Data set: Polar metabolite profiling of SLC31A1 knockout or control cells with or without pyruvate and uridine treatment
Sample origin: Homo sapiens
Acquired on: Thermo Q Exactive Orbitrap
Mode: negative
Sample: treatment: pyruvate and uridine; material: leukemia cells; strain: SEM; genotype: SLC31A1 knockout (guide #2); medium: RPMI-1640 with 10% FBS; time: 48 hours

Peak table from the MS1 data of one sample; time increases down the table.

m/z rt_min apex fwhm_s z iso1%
838.567 1.77 8.4e4 16 - -
410.978 1.80 1.5e5 14 - -
153.990 1.80 1.1e5 18 - -
752.559 1.80 9.6e4 41 - -
379.209 1.80 8.8e4 8 - -
201.113 1.80 7.9e4 9 - -
115.040 1.80 7.4e4 12 - -
861.556 1.80 7.2e4 18 - -
422.920 1.81 1.1e5 25 - -
422.903 1.81 7.8e4 13 - -
378.987 1.82 4.0e5 7 - -
352.982 1.82 1.4e5 25 - -
154.996 1.82 1.2e5 22 - -
153.946 1.82 7.3e4 16 - -
423.074 1.84 1.6e5 21 - -
379.072 1.84 1.6e5 22 - -
456.972 1.84 3.6e5 24 - -
742.542 1.84 3.3e5 58 - -
379.032 1.84 3.3e5 15 - -
393.022 1.84 1.9e5 22 - -
122.991 1.84 1.6e5 10 - -
152.985 1.84 1.5e5 27 - -
422.762 1.84 1.5e5 7 - -
378.809 1.84 1.5e5 7 - -
112.988 1.84 1.3e5 6 - -
226.029 1.84 1.3e5 10 - -
318.998 1.84 1.2e5 27 - -
556.327 1.84 1.2e5 9 - -
154.985 1.84 9.8e4 25 - -
639.901 1.84 9.7e4 18 - -
790.551 1.84 9.6e4 33 - -
551.959 1.84 9.5e4 21 - -
334.001 1.84 8.9e4 8 - -
353.975 1.84 7.7e4 14 - -
150.015 1.84 7.6e4 12 - -
349.978 1.86 2.3e5 17 - -
350.015 1.86 1.9e5 22 - -
210.041 1.87 1.7e5 40 - -
458.971 1.87 1.6e5 21 - -
251.483 1.87 1.2e5 15 - -
142.999 1.87 7.7e4 34 - -
241.072 1.87 7.7e4 9 - -
332.980 1.89 7.4e4 9 - -
350.985 1.89 1.7e5 13 - -
185.155 1.89 1.5e5 37 - -
226.029 1.89 1.4e5 7 - -
135.945 1.89 1.1e5 86 - -
423.233 1.89 9.9e4 23 - -
130.051 1.89 9.8e4 38 - -
229.986 1.89 8.6e4 9 - -
426.989 1.91 1.7e5 9 - -
379.207 1.91 1.2e5 12 - -
506.979 1.91 1.0e5 34 - -
806.597 1.92 1.1e5 43 - -
111.020 1.92 1.1e5 41 - -
351.005 1.92 9.3e4 13 - -
873.611 1.92 9.2e4 13 - -
457.974 1.92 8.4e4 28 - -
416.948 1.92 8.1e4 27 - -
163.051 1.92 7.2e4 7 - -
124.023 1.94 8.7e4 15 - -
749.539 1.94 8.7e4 10 - -
172.143 1.94 7.6e4 43 - -
257.981 1.97 3.6e5 4 - -
498.289 1.97 2.5e5 18 - -
112.988 1.97 1.5e5 6 - -
874.623 1.97 8.2e4 27 - -
591.945 1.97 7.6e4 11 - -
226.003 1.97 7.5e4 6 - -
106.995 1.97 7.2e4 6 - -
154.963 1.97 7.2e4 13 - -
201.982 1.97 7.1e4 10 - -
333.092 1.99 1.4e6 19 1 20
289.102 1.99 4.9e5 19 1 16
138.002 1.99 4.3e5 36 - -
212.012 1.99 2.2e5 27 - -
770.060 1.99 2.1e5 15 - -
716.527 1.99 1.1e5 46 1 54
378.814 1.99 1.1e5 14 - -
140.018 1.99 1.1e5 21 - -
776.564 1.99 9.6e4 16 - -
135.971 1.99 7.7e4 13 - -
884.543 1.99 7.5e4 6 - -
84.009 1.99 7.5e4 6 - -
336.017 2.01 1.3e5 10 - -
354.963 2.01 9.9e4 19 - -
499.293 2.01 8.0e4 25 - -
171.139 2.02 6.8e5 39 - -
848.609 2.02 5.8e5 59 1 53
482.254 2.02 1.5e5 28 - -
280.048 2.02 7.4e4 15 - -
323.035 2.04 1.8e5 18 - -
123.015 2.04 1.6e5 27 - -
214.009 2.04 9.1e4 18 - -
771.062 2.04 8.7e4 15 - -
143.071 2.04 8.1e4 13 - -
221.082 2.04 7.7e4 13 - -
279.045 2.06 4.4e5 21 - -
254.052 2.06 1.1e5 21 - -
158.127 2.07 2.1e5 27 - -
